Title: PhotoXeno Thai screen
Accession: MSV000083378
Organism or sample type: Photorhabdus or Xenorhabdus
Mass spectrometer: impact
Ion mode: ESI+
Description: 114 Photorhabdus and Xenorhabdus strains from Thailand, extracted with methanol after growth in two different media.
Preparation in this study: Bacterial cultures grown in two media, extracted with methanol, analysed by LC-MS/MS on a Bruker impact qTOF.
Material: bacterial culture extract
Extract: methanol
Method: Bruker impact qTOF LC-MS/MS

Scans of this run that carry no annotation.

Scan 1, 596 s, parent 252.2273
|m/z|RelativeIntensity|
|---|---|
|120.0792|1000|
|95.0835|708|
|121.0830|349|
|118.0695|257|
|103.0704|234|
|202.0772|211|
|110.0861|200|
|125.0397|194|
|220.1066|189|
|125.9627|183|
|134.9786|183|
|100.0110|177|
|109.0245|177|
|176.9501|177|
|107.0091|171|
|140.9291|171|
|179.8719|171|
|136.9321|166|
|193.1274|166|
|103.0520|160|
|115.0535|160|
|141.0303|160|
|205.1023|160|
|163.9072|154|
|250.2612|154|
|142.0704|149|
|102.9139|143|
|131.0705|143|
|134.0357|143|
|136.0151|143|
|160.9464|143|
|163.9574|143|
|172.9118|143|
|178.9089|143|
|105.0305|137|
|135.9441|137|

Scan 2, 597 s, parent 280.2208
|m/z|RelativeIntensity|
|---|---|
|192.0931|1000|
|220.0881|917|
|191.0855|614|
|203.0854|342|
|202.0770|194|
|204.0927|192|
|205.1008|172|
|266.2831|153|
|95.0843|152|
|221.0919|141|
|193.0961|94|
|219.0797|94|
|190.0772|92|
|97.0998|85|
|155.0603|80|
|115.0542|75|
|149.0241|69|
|109.0997|51|
|222.2209|45|
|121.1007|41|
|235.1121|41|

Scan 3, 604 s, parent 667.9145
|m/z|RelativeIntensity|
|---|---|
|384.2489|1000|
|267.1701|803|
|497.3336|439|
|285.1803|400|
|356.2544|314|
|561.3521|223|
|214.1447|194|
|385.2505|179|
|268.1736|177|
|196.1328|163|
|561.8521|148|
|143.1171|145|
|329.1822|132|
|667.9207|110|
|498.3352|102|
|186.1480|101|
|187.1092|91|
|286.1841|73|
|658.9163|60|
|171.1131|60|
|610.4174|60|
|476.2999|59|
|357.2563|58|
|525.8304|54|
|428.2513|52|
|562.3577|47|
|284.1960|44|

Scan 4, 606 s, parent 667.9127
|m/z|RelativeIntensity|
|---|---|
|384.2484|1000|
|267.1707|869|
|285.1807|592|
|497.3331|504|
|356.2539|302|
|561.3502|274|
|561.8521|260|
|667.9177|224|
|385.2521|224|
|196.1330|196|
|214.1433|150|
|143.1172|148|
|329.1822|137|
|498.3343|124|
|171.1141|96|
|658.9124|91|
|428.2501|87|
|525.8339|77|
|268.1727|76|
|186.1472|75|
|659.4159|71|
|187.1080|70|
|526.3353|62|
|286.1834|59|
|610.4152|54|
|357.2569|54|
|302.2065|45|
|499.3373|45|
|562.3513|45|
|562.8472|44|
|547.8538|42|
|552.3469|40|

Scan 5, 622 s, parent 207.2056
|m/z|RelativeIntensity|
|---|---|
|98.0584|1000|
|114.0909|283|
|183.1472|265|
|138.1290|204|
|154.0742|204|
|143.0851|187|
|155.0606|187|
|128.1066|170|
|204.1012|165|
|105.0001|161|
|124.9627|156|
|97.0834|139|
|106.0726|139|
|115.0524|139|
|122.0864|135|
|134.9181|135|
|131.0878|130|
|179.0808|130|
|183.0227|126|
|110.0595|122|
|127.0501|117|
|128.0576|117|
|128.9617|117|
|203.0766|117|
|95.0923|113|
|125.0698|113|
|194.0788|113|
|127.9781|109|
|139.1319|109|
|176.1110|109|
|177.0869|109|
|113.9642|104|
|192.9971|104|
|108.0535|100|
|131.0293|100|
|134.0821|100|

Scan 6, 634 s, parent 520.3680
|m/z|RelativeIntensity|
|---|---|
|520.3710|1000|
|306.2410|117|
|95.0843|69|
|167.1141|49|
|176.0399|43|
|175.0372|42|
|251.1277|42|
|304.6660|42|
|134.9791|41|
|386.9461|41|
|191.0043|40|
|107.9656|39|
|466.9310|39|
|141.9828|37|
|348.6576|37|
|517.3250|37|
|248.9665|36|
|322.2273|36|
|476.3369|36|
|481.9847|36|
|206.0052|35|
|240.0956|35|
|245.8667|35|
|301.1768|35|
|307.2440|35|
|433.4890|35|
|197.0602|34|
|232.0527|34|
|272.1765|34|
|162.0493|33|
|322.1983|33|
|340.1724|33|
|411.0035|33|
|436.2180|33|
|198.0366|32|
|342.2488|32|

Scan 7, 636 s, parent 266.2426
|m/z|RelativeIntensity|
|---|---|
|95.0836|1000|
|120.0789|374|
|123.1189|264|
|192.0937|264|
|163.0873|219|
|191.0864|199|
|224.2368|199|
|109.0997|183|
|126.9779|183|
|220.0929|179|
|191.1193|163|
|126.9655|159|
|225.2390|154|
|121.0809|142|
|127.9711|138|
|116.9696|118|
|231.0877|114|
|117.0707|110|
|129.0528|110|
|134.9552|110|
|162.9474|110|
|109.9864|102|
|125.9999|102|
|140.0153|102|
|144.0474|102|
|202.8683|102|
|263.1364|102|
|137.0959|98|
|156.8938|98|
|207.2075|98|
|219.0803|98|
|98.9839|94|
|194.9940|94|
|198.1144|94|
|160.0449|89|
|181.0134|89|

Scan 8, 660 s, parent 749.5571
|m/z|RelativeIntensity|
|---|---|
|392.2775|1000|
|380.2772|751|
|393.2812|267|
|320.2560|233|
|381.2819|144|
|455.3146|96|
|336.2246|83|
|414.2686|54|
|267.1932|51|
|393.3697|50|
|133.0859|45|
|279.1940|45|
|321.2584|45|

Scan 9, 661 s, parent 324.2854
|m/z|RelativeIntensity|
|---|---|
|320.2564|1000|
|321.2589|680|
|186.2211|537|
|322.2617|124|
|187.2211|99|
|137.1056|93|
|248.0681|73|
|139.0039|70|
|116.9834|68|
|142.0872|65|
|121.0114|61|
|158.0142|60|
|161.0965|58|
|156.9687|56|
|251.2453|56|
|150.0987|55|
|154.9975|53|
|194.9747|53|
|115.0056|51|
|148.0760|50|
|176.9988|50|
|98.0614|48|
|198.0450|46|
|121.1046|45|
|125.0267|45|
|220.0862|45|
|284.7862|43|
|140.9830|41|
|157.9953|41|
|303.2374|41|
|305.2521|41|

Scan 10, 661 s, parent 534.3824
|m/z|RelativeIntensity|
|---|---|
|534.3867|1000|
|280.2618|384|
|320.2599|277|
|322.2662|277|
|317.2522|266|
|251.1449|260|
|238.2523|243|
|321.1381|243|
|382.2272|226|
|517.3067|226|
|220.1363|215|
|281.2632|209|
|223.2101|192|
|399.2042|186|
|145.8201|175|
|387.2936|169|
|339.1438|164|
|177.9841|158|
|404.2095|158|
|449.7935|158|
|465.8777|158|
|493.1806|158|
|96.0801|153|
|240.1001|153|
|175.0340|147|
|176.0672|147|
|212.1061|147|
|531.3796|147|
|336.2256|141|
|458.2515|141|
|181.0560|136|
|197.9750|136|
|235.0930|136|
|285.9241|136|
|199.1337|130|
|208.0505|130|

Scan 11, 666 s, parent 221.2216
|m/z|RelativeIntensity|
|---|---|
|192.0930|1000|
|191.0849|959|
|190.0739|363|
|189.0684|349|
|101.9494|336|
|96.0268|329|
|121.0770|322|
|95.0845|315|
|129.0718|288|
|153.9896|288|
|98.9720|281|
|119.0909|281|
|130.0179|267|
|116.9712|253|
|119.0451|253|
|142.9037|240|
|145.9877|240|
|132.9369|226|
|163.1463|219|
|161.0514|212|
|122.0845|205|
|136.9691|205|
|111.0730|192|
|175.0400|192|
|203.1794|192|
|115.0394|185|
|171.0660|185|
|104.9316|178|
|117.9741|178|
|175.0563|178|
|134.9558|171|
|162.9458|171|
|163.9917|171|
|115.0553|164|
|136.0362|164|
|211.0329|164|

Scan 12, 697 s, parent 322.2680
|m/z|RelativeIntensity|
|---|---|
|322.2714|1000|
|95.0839|398|
|238.2507|364|
|175.0346|361|
|135.1152|338|
|123.1224|190|
|152.9594|178|
|131.0003|167|
|121.1002|160|
|109.0987|145|
|154.0732|141|
|186.2188|130|
|243.0050|130|
|302.2012|130|
|112.0741|119|
|187.2244|119|
|123.0053|115|
|141.9839|115|
|213.1104|115|
|112.1176|112|
|198.1306|112|
|263.0385|112|
|211.1389|108|
|138.1005|104|
|196.2039|104|
|264.2635|104|
|308.2921|104|
|97.1046|100|
|130.0644|100|
|209.1891|100|
|283.1919|100|
|98.0593|97|
|104.0236|97|
|247.2421|97|
|309.3017|97|
|161.1225|93|

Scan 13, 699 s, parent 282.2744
|m/z|RelativeIntensity|
|---|---|
|240.2688|1000|
|192.0929|798|
|220.0879|787|
|191.0859|499|
|203.0856|296|
|97.0999|214|
|202.0781|137|
|180.0802|134|
|241.2713|133|
|193.0968|107|
|221.0914|101|
|204.0906|94|
|205.1009|82|
|219.0784|74|
|115.0538|56|
|95.0849|51|
|111.1153|48|
|142.0396|45|
|242.2461|40|

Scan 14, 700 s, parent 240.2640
|m/z|RelativeIntensity|
|---|---|
|115.9621|1000|
|202.0700|978|
|148.9697|822|
|105.0658|800|
|145.1007|800|
|129.9967|778|
|131.0733|778|
|157.0641|778|
|224.0644|755|
|185.9941|711|
|120.0811|689|
|164.9667|689|
|122.0830|666|
|97.9949|644|
|137.9582|644|
|191.9783|644|
|159.0339|622|
|168.0354|578|
|101.0030|556|
|112.0381|556|
|143.9776|556|
|194.1110|556|
|97.0992|533|
|116.1094|533|
|195.0517|533|
|132.0774|511|
|134.9811|511|
|101.9495|489|
|112.9653|489|
|156.9960|466|
|131.9728|444|
|145.9900|444|
|154.9438|444|
|161.9966|444|
|175.0338|444|
|188.0223|444|

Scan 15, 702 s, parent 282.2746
|m/z|RelativeIntensity|
|---|---|
|220.0880|1000|
|240.2681|863|
|192.0932|753|
|191.0857|602|
|203.0846|337|
|202.0771|224|
|221.0913|219|
|241.2706|176|
|97.0993|157|
|193.0974|152|
|205.1013|123|
|180.0808|114|
|204.0916|101|
|219.0802|91|
|190.0758|80|
|235.1114|79|
|95.0850|75|
|242.2468|75|
|115.0528|46|
|109.1003|41|
|111.1169|41|
|105.0335|40|

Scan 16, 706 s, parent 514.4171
|m/z|RelativeIntensity|
|---|---|
|240.2682|1000|
|258.2790|937|
|371.3630|427|
|239.1382|337|
|259.2800|198|
|241.2712|137|
|372.3665|133|
|195.1140|128|
|496.4130|86|
|175.0341|80|
|353.3517|78|
|211.1439|72|
|257.1511|57|
|126.0544|55|
|240.1366|52|
|116.0695|43|

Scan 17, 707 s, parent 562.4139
|m/z|RelativeIntensity|
|---|---|
|562.4178|1000|
|518.3939|70|
|544.4083|56|
|519.3998|32|
|391.3297|31|
|279.1667|31|
|175.0351|17|
|297.2365|16|
|235.1448|16|
|545.4127|14|
|281.2107|11|
|280.1742|11|
|383.2720|11|
|102.0644|10|
|483.4361|10|
|338.1009|10|
|339.1573|10|
|392.3319|10|
|440.7772|10|
|474.8034|10|
|191.1107|9|
|225.0328|9|
|371.1643|9|
|443.2063|8|
|101.9495|8|
|249.1444|8|
|287.1433|8|
|367.2975|8|
|455.7281|8|
|460.9825|8|
|518.4858|8|
|142.0427|8|
|312.8322|8|
|409.7367|8|
|135.1188|8|
|262.1616|7|

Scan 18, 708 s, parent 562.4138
|m/z|RelativeIntensity|
|---|---|
|562.4183|1000|
|518.3934|107|
|544.4097|36|
|175.0319|27|
|519.3932|24|
|279.1718|22|
|391.3271|21|
|392.3311|18|
|120.0856|12|
|119.0853|11|
|417.3602|10|
|545.4139|10|
|518.4391|10|
|291.2048|10|
|439.3365|10|
|464.1850|9|
|211.0327|9|
|132.9841|9|
|355.1334|8|
|418.3150|8|
|363.3141|8|
|209.0660|7|
|322.2628|7|
|410.2498|7|
|212.0906|7|
|235.1308|7|
|441.8307|7|
|301.2018|6|
|337.2811|6|
|184.8910|6|
|346.2726|6|
|109.0267|6|
|175.0618|6|
|239.1698|6|
|520.4166|6|
|148.0773|6|

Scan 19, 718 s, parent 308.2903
|m/z|RelativeIntensity|
|---|---|
|95.0586|1000|
|305.2568|915|
|123.0544|805|
|95.0853|324|
|151.0858|318|
|266.2836|283|
|136.9738|274|
|268.2630|242|
|175.0342|239|
|109.0999|220|
|124.0626|189|
|267.2860|189|
|109.0757|170|
|306.2619|151|
|125.0269|148|
|164.9598|148|
|252.2682|138|
|97.1002|135|
|176.9849|132|
|179.1166|132|
|123.1140|123|
|146.9966|123|
|165.8724|110|
|164.9870|107|
|143.9675|101|
|162.9442|101|
|163.9515|101|
|165.1366|101|
|205.0173|97|
|230.0198|97|
|306.3282|97|
|137.0680|94|
|187.0665|94|
|277.2638|94|
|177.0524|91|
|235.1063|91|

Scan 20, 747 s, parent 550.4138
|m/z|RelativeIntensity|
|---|---|
|550.4183|1000|
|548.4016|317|
|175.0331|81|
|506.3918|81|
|532.4078|52|
|504.3769|29|
|507.4016|27|
|251.1386|25|
|336.2836|21|
|272.1268|21|
|286.2516|21|
|532.4402|18|
|216.9860|17|
|119.0842|16|
|123.1176|14|
|369.0356|14|
|533.4135|14|
|99.0772|13|
|279.1219|13|
|412.3517|13|

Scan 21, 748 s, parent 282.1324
|m/z|RelativeIntensity|
|---|---|
|252.1258|1000|
|222.1148|752|
|220.0884|342|
|215.1060|329|
|192.0930|290|
|214.0989|238|
|207.0922|227|
|223.1201|220|
|231.1201|206|
|229.1236|202|
|191.0859|141|
|200.0847|135|
|208.0975|127|
|221.1061|117|
|243.1199|102|
|201.0925|99|
|206.0865|66|
|209.1084|63|
|204.0927|62|
|213.0919|62|
|202.0789|62|
|253.1282|61|
|193.0947|59|
|199.0765|59|
|194.0859|54|
|203.0855|53|
|193.0783|50|
|227.1062|47|
|241.1229|47|
|192.0702|46|
|180.0805|45|
|216.1127|44|
|205.1013|43|
|230.1269|41|

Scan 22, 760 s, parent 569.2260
|m/z|RelativeIntensity|
|---|---|
|569.2296|1000|
|175.0355|51|
|146.0942|26|
|370.1180|23|
|404.8708|22|
|133.0842|21|
|184.8910|21|
|119.0836|20|
|238.1562|19|
|240.1546|19|
|282.8008|19|
|447.2018|19|
|296.8995|19|
|488.3107|19|
|566.4349|17|
|196.9774|17|
|565.4935|17|
|150.0533|16|
|199.1288|16|
|312.9926|16|
|164.9895|16|
|279.1193|16|
|428.0268|16|
|128.0931|15|
|200.8626|15|
|286.1430|15|
|358.0285|15|
|500.6855|15|
|547.4772|15|
|375.8853|14|
|565.4250|14|
|129.1023|14|
|346.7993|14|
|372.9062|14|
|377.1707|14|
|382.7908|14|

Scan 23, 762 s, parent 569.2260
|m/z|RelativeIntensity|
|---|---|
|569.2288|1000|
|175.0353|33|
|184.8904|25|
|261.9958|19|
|218.1877|15|
|514.0416|15|
|435.8478|15|
|204.0955|14|
|318.2308|14|
|565.2849|14|
|565.4278|13|
|199.0873|13|
|95.0826|12|
|241.1754|12|
|300.8614|12|
|311.1877|12|
|143.0894|12|
|332.8529|12|
|371.1957|12|
|548.4895|12|
|204.0621|11|
|220.9318|11|
|547.4775|11|
|336.9322|11|
|469.5539|11|
|288.9195|10|
|335.1591|10|
|397.3763|10|
|267.1718|10|
|277.2609|10|
|357.1592|10|
|442.1903|10|
|253.2398|9|
|406.0359|9|

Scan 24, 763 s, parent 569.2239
|m/z|RelativeIntensity|
|---|---|
|569.2304|1000|
|175.0336|46|
|184.8885|33|
|565.4254|26|
|547.4825|24|
|266.2859|23|
|207.1750|20|
|131.1183|19|
|235.1155|17|
|158.9672|16|
|294.9399|16|
|223.9683|15|
|284.2943|15|
|345.0857|15|
|145.0761|14|
|107.0867|13|
|240.0816|13|
|436.1204|13|
|175.0517|12|
|410.7448|12|
|336.1545|12|
|392.0637|12|
|567.3248|12|
|129.0958|11|
|176.0381|11|
|224.2360|11|
|296.9921|11|
|176.0540|11|
|241.0756|11|
|281.0312|11|
|289.2163|11|
|365.9805|11|
|392.8145|11|
|210.0802|10|
|217.9079|10|
|342.0818|10|

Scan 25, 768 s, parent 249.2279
|m/z|RelativeIntensity|
|---|---|
|95.0591|1000|
|107.0593|143|
|108.0669|74|
|96.0633|51|

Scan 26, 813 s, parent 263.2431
|m/z|RelativeIntensity|
|---|---|
|95.0590|1000|
|107.0594|180|
|108.0674|96|
|135.0901|53|
|96.0633|49|

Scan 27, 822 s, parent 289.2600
|m/z|RelativeIntensity|
|---|---|
|95.0590|1000|
|289.2637|825|
|107.0586|453|
|180.0805|330|
|121.0759|295|
|135.0915|195|
|149.1061|170|
|219.1850|110|
|108.0673|90|
|181.0867|85|
|163.1237|77|
|96.0641|70|
|177.1355|63|
|136.0955|55|
|233.2027|49|
|205.1708|44|
|206.1715|41|

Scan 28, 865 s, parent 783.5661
|m/z|RelativeIntensity|
|---|---|
|393.2969|1000|
|413.2657|562|
|394.3005|215|
|414.2691|131|
|301.1407|45|

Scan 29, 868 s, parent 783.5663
|m/z|RelativeIntensity|
|---|---|
|393.2971|1000|
|413.2659|554|
|394.3007|203|
|414.2692|142|

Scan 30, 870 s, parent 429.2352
|m/z|RelativeIntensity|
|---|---|
|179.0006|1000|
|158.9646|864|
|226.9530|552|
|164.9851|497|
|427.2499|348|
|194.9947|256|
|180.9802|207|
|180.0013|205|
|197.0107|198|
|175.0343|181|
|165.9871|164|
|301.1384|160|
|247.0638|151|
|184.8885|119|
|180.9989|105|
|277.0757|96|
|175.0177|94|
|393.2969|90|
|426.3634|85|
|195.9979|77|
|263.0593|73|
|426.3146|73|
|312.2895|72|
|330.1579|72|
|249.0625|70|
|128.9536|60|
|133.9604|60|
|266.0686|60|
|383.3314|58|
|427.3075|58|
|218.0814|56|
|250.8832|56|
|384.3354|56|
|426.4089|56|
|265.0898|55|
|311.2982|55|

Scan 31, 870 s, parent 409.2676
|m/z|RelativeIntensity|
|---|---|
|301.1408|1000|
|171.0049|245|
|189.0149|220|
|135.0020|175|
|406.3441|133|
|184.8846|73|
|175.0305|67|
|407.3521|63|
|111.0029|56|
|137.0070|49|
|272.1397|45|
|236.1356|40|
